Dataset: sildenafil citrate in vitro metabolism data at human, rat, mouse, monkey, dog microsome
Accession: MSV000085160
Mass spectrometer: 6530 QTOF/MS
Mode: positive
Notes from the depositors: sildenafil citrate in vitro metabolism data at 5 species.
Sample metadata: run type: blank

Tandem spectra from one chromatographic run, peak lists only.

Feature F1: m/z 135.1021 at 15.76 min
104.9541:100, 105.1342:23, 110.9922:9, 121.1028:12, 127.0128:7

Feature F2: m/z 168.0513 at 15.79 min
109.0800:100, 112.9182:9, 120.9776:13, 135.8228:10, 137.9001:94, 142.1327:9, 153.9654:10, 158.8192:16

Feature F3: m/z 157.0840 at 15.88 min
100.0757:10, 101.0151:100, 102.0264:9, 102.9495:83, 115.0490:59, 117.0647:14, 121.9390:44, 140.0514:32

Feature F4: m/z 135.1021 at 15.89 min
103.9609:32, 104.0566:28, 104.9525:54, 120.1190:9, 130.9584:100, 132.8401:9

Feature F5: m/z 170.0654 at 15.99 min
102.9609:100, 108.9943:24, 114.9629:31, 128.0626:40, 129.9601:40, 131.0375:12, 132.8853:12, 132.9019:13, 133.0282:93, 134.9047:66, 135.0044:15, 154.9602:11

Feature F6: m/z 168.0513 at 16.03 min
100.9572:100, 101.1199:8, 102.9540:32, 124.9789:51, 134.8714:8, 142.9278:12

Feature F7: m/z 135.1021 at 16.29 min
100.9493:19, 102.9515:19, 104.9531:71, 106.0637:100

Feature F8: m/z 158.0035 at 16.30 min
102.9701:17, 115.0537:100, 122.9550:7, 155.9128:7

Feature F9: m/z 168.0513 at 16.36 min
100.9507:100, 101.0687:10, 104.9779:16, 111.0409:12, 118.8707:7, 120.9646:30, 123.9284:23, 124.9779:60, 143.9326:34, 143.9802:10

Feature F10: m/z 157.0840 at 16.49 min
100.9533:100, 101.0780:11, 102.9372:21, 106.1191:7, 117.9487:22, 130.0605:12, 130.9663:11, 145.9045:11

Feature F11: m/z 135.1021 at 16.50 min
100.9561:31, 103.0569:49, 104.9511:100, 107.0544:20

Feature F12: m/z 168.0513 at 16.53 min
100.0878:8, 101.0155:66, 101.9528:100, 102.9588:26, 103.0308:8, 105.0349:36, 124.9589:77

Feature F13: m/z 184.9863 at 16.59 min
100.9571:100, 101.9605:16, 102.9296:11, 104.9683:10, 116.9698:9, 124.9796:4, 174.8859:9

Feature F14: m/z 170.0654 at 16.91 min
100.9563:71, 102.9440:100, 103.9683:48, 104.9588:43, 108.0265:9, 124.9376:57, 130.0696:13, 156.8555:9, 164.8841:9

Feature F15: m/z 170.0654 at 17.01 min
102.9521:100, 106.0790:12, 122.9360:57, 123.0779:6, 148.0080:8, 151.8684:11

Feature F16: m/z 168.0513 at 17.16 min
105.0308:23, 118.1518:13, 123.9365:31, 128.9578:100, 134.0494:11

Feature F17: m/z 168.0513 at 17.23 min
100.9653:73, 102.9511:21, 103.9611:20, 104.9562:19, 111.0453:29, 122.9318:20, 130.0178:100, 136.9002:57, 143.1595:9, 146.8120:9, 159.0569:11, 163.8002:9, 164.9106:10

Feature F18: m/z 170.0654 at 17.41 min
100.9638:83, 102.9564:100, 103.9490:38, 104.9388:19, 105.0262:37, 114.9524:40, 117.0558:37, 117.9681:42, 120.9601:31, 130.1563:9, 144.9554:49, 153.8147:9

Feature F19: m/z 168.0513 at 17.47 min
100.9507:87, 102.9478:39, 108.8497:8, 115.0538:100, 130.9164:9, 141.1244:9, 147.1051:9

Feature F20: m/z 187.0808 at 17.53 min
100.9559:100, 101.9560:19, 102.9540:16, 103.9556:9, 104.9642:15, 105.1220:8, 120.0392:5, 122.9481:24, 129.0349:6, 164.9205:9, 166.9000:5

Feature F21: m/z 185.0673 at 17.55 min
100.9564:100, 101.0428:7, 102.9612:16, 104.9586:9, 120.9488:9, 122.9537:7, 124.0347:13, 140.9563:6, 141.9325:9, 142.9288:14

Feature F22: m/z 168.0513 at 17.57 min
100.9521:100, 102.9427:34, 104.0103:31, 104.9690:38, 105.0748:56, 107.0773:12, 124.9579:44

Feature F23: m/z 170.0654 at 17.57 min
101.9531:25, 102.9496:32, 113.1320:16, 113.9950:70, 116.9390:31, 124.9358:100, 128.0546:16, 129.9590:93, 144.9263:79, 157.9017:9

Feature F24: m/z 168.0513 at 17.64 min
100.9606:100, 102.9477:18, 108.9605:31, 122.0950:14, 128.0576:14, 132.9630:47, 140.0636:53

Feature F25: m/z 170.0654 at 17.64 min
100.9498:59, 102.9488:55, 107.9538:13, 109.1362:9, 123.8476:11, 128.9628:23, 143.9837:100, 144.0603:8

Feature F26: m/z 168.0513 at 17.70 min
100.9612:100, 102.0466:66, 104.9573:41, 107.9130:11, 122.9168:12, 122.9752:6, 124.0738:33, 130.9541:8, 132.9600:11, 134.1056:6, 161.1651:7, 162.9135:9

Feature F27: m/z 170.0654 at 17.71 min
100.9591:15, 102.9420:41, 106.0797:9, 120.9234:7, 122.9341:7, 138.9466:100, 139.0882:7, 145.0882:12, 161.1936:9

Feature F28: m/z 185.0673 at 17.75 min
100.9568:100, 104.9307:13, 111.9452:13, 120.9541:5, 122.9609:17, 127.1249:7, 134.9045:10, 143.0223:5, 162.9354:5

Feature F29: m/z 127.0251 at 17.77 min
101.9511:36, 105.4249:14, 109.9399:100, 116.2580:19, 122.9758:24

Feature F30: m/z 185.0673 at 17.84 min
100.9547:100, 101.9606:16, 102.9379:56, 103.0395:5, 142.9454:5, 154.0586:5

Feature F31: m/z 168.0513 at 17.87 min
100.9536:85, 101.0185:100, 101.0688:11, 101.9523:27, 103.9647:29, 104.0204:20, 104.0431:14, 104.9547:50, 115.0517:84, 121.8796:18, 122.8849:20, 124.9734:58, 126.9738:29, 131.0847:85, 136.1780:12, 146.9236:10, 161.8864:11

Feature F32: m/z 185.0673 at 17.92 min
100.9588:100, 101.0198:7, 102.0490:5, 102.9283:9, 102.9535:20, 103.9513:6, 114.9717:8, 120.9608:11, 126.9264:9, 127.0249:11, 127.9287:10, 140.9505:4, 142.8169:6, 142.9371:10, 160.9198:10, 170.0945:5, 170.1272:4, 180.9114:7

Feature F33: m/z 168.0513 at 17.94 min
100.9555:100, 102.9475:67, 104.9623:31, 109.9633:38, 116.0881:8, 120.9339:31, 129.0142:7, 130.0484:48, 139.9011:12, 140.1618:9, 142.9439:36, 155.1681:12

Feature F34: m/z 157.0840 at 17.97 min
102.0417:27, 103.9200:8, 104.9489:34, 109.1475:9, 109.9439:11, 116.0592:99, 122.9409:100, 129.9568:36, 138.9525:8, 153.9231:11

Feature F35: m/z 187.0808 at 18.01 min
100.9587:100, 101.0123:6, 101.1227:6, 103.9555:37, 104.9489:30, 105.9994:13, 116.0581:30, 116.9786:7, 130.9593:9, 142.9400:67, 143.0739:9, 168.9286:8, 173.1449:5, 181.9085:30

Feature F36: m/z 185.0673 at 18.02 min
100.9586:100, 101.9653:22, 102.9413:23, 103.9492:6, 104.9743:7, 107.1287:4, 115.0512:9, 116.9322:7, 122.9493:6, 124.9389:5, 141.9485:5

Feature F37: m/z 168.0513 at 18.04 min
102.8725:13, 115.0499:100, 120.8322:11, 124.0360:47, 130.9836:73, 139.0458:17, 144.9252:23, 150.0520:11, 160.9172:23, 161.9214:70

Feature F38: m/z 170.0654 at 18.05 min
101.0466:4, 101.9570:8, 102.0116:20, 102.9568:100, 103.0775:4, 103.9623:6, 114.9654:16, 127.0517:5, 128.9103:5

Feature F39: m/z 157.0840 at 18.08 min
101.9917:6, 104.9599:11, 114.9047:22, 120.9541:100, 121.0055:9, 121.0462:6, 121.9555:41

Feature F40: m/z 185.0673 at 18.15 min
100.9573:100, 102.9595:19, 113.9557:14, 114.9083:12, 124.9376:12, 126.9452:10, 128.9603:7, 144.9281:13

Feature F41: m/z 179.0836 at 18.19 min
101.0186:100, 102.0140:20, 103.0154:50, 104.9577:7, 134.9059:8, 160.9247:5

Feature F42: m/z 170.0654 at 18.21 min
100.9335:49, 101.9460:9, 102.9654:61, 110.9370:61, 110.9686:14, 120.9706:12, 122.9348:32, 124.9612:100, 125.1022:9, 126.9391:48, 128.0626:75, 130.9606:22, 132.9032:21, 151.1726:9, 162.9121:20, 166.0283:9

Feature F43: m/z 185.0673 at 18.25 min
100.9552:100, 101.9589:16, 102.9576:11, 103.9470:18, 115.0516:12, 120.9686:19, 123.9450:8, 142.9402:8, 156.0874:14, 180.9072:5

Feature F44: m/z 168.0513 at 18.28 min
103.0137:100, 103.9470:14, 104.9501:18, 118.9571:10, 132.9652:27, 138.9624:21, 143.1435:22, 143.9839:12, 144.9217:60, 150.9825:12, 156.8429:14

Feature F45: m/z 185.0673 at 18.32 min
100.9549:100, 102.0321:9, 102.9363:16, 116.9711:29, 124.9296:8, 125.9245:9, 126.9392:12, 135.8197:8, 145.9285:9, 153.0075:5

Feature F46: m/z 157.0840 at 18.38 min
100.9577:43, 101.0401:10, 104.0556:41, 120.9522:54, 122.9430:15, 130.0628:49, 133.0317:100, 142.0581:31, 151.1157:10

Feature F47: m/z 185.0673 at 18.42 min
100.9572:100, 102.9140:6, 104.9506:14, 107.0478:8, 112.9690:4, 116.9725:6, 122.9593:17, 123.0591:5

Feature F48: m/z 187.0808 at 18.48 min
100.9553:100, 102.9590:15, 104.9337:29, 105.0210:11, 105.9505:6, 106.0202:8, 106.9661:30, 111.9311:20, 114.9055:11, 120.9464:7, 124.9581:18, 128.9586:12, 130.0034:23, 144.9280:11, 152.0584:4, 170.0753:4, 171.1751:5

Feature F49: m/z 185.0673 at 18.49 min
100.9550:100, 102.9383:23, 103.0594:13, 103.9128:7, 103.9414:12, 104.9274:26, 110.9528:15, 115.0556:7, 120.9584:10, 121.9548:11, 122.9365:6, 128.9626:11, 134.1225:10, 141.9294:12, 154.9142:9, 157.0725:4, 169.9509:4

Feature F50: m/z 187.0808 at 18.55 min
100.9597:100, 101.9567:26, 102.0846:8, 103.9547:22, 104.9310:29, 107.8546:7, 113.9792:7, 131.0176:33, 131.0699:27, 132.9578:15, 144.9270:15, 154.9142:12, 161.8250:12, 163.1986:7, 165.8033:7

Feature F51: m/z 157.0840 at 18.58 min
100.9678:67, 102.9533:100, 103.0652:18, 118.1003:12, 120.9423:15, 121.0951:12, 130.8993:26, 143.1181:10, 146.8195:9

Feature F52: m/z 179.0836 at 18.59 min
100.9559:14, 101.0174:100, 102.0148:6, 102.0897:11, 103.0144:59, 104.9977:7, 119.0880:5, 134.8996:13

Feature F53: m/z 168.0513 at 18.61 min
102.9536:50, 104.9458:60, 106.0045:28, 124.9634:53, 127.9112:10, 144.9360:28, 147.1040:11, 160.9243:56, 162.9133:100

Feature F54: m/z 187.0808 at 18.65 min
100.9584:100, 102.9578:48, 103.9607:13, 104.9439:14, 106.9000:51, 108.8854:7, 110.9336:10, 114.1326:8, 120.9644:10, 122.9643:32, 124.9502:43, 124.9963:9, 128.9594:42, 139.9149:36, 142.9399:8, 144.1530:6, 150.9079:8, 154.9082:12, 169.0677:9, 172.0900:5

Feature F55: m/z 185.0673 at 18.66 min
100.0157:12, 100.1059:9, 100.9550:100, 102.9306:19, 104.0593:54, 106.9613:29, 108.9602:9, 109.0648:5, 115.0015:9, 120.9634:9, 126.9615:42, 128.9172:16, 128.9607:19, 144.9256:16, 145.0335:8, 155.8986:7, 156.1954:6

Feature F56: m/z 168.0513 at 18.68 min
100.9193:13, 102.9536:18, 109.9613:43, 118.1354:14, 120.0174:53, 121.0239:100, 122.9396:77, 123.9304:22, 129.9252:14, 154.9973:13

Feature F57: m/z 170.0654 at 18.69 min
103.9593:35, 104.9560:100, 113.9670:9, 122.9353:41, 127.0577:80, 130.0664:18, 131.0597:28, 132.9022:64, 132.9327:14, 136.1451:10, 141.0125:11, 153.0273:24, 154.8039:9, 157.8116:11

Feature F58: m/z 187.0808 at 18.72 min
100.9570:100, 101.9549:35, 102.8975:17, 103.9545:9, 104.9480:29, 105.0681:6, 110.9607:14, 111.0270:4, 118.9117:27, 123.9424:12, 130.9608:28, 131.9775:11, 141.0661:27, 142.9376:16, 182.0202:4

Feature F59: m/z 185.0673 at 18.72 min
100.9573:85, 102.9450:100, 103.0063:16, 104.9316:15, 109.0181:9, 120.9522:8, 126.9399:71, 128.0631:28, 128.9617:28, 133.9466:27, 142.9299:28, 155.0826:8, 160.8977:55, 160.9315:22, 170.9325:37, 171.1008:12, 174.8754:13, 176.8938:8

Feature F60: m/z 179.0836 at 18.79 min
100.9520:14, 101.0162:100, 102.0196:15, 102.9594:11, 103.0143:66, 104.0097:6, 105.9654:6, 107.0547:9, 108.9672:5, 113.0177:14, 116.0344:11, 116.9520:27, 127.0483:7, 141.9390:10

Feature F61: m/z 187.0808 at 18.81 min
100.9551:100, 102.9630:91, 103.0341:12, 103.9654:21, 104.9100:10, 106.9027:28, 124.9562:26, 140.9373:53, 142.9303:30, 143.0793:37, 154.9679:10, 173.9140:9

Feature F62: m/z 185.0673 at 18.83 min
100.9590:100, 101.1184:8, 101.9541:41, 102.0137:21, 102.9535:61, 104.0047:15, 104.9306:9, 114.9003:8, 120.9478:5, 124.9667:10, 126.9332:6, 126.9592:27, 129.9666:13, 138.9962:6, 140.9339:27, 142.9300:31, 155.0823:30, 180.9160:15

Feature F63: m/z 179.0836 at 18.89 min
101.0186:100, 102.0175:14, 103.0136:20
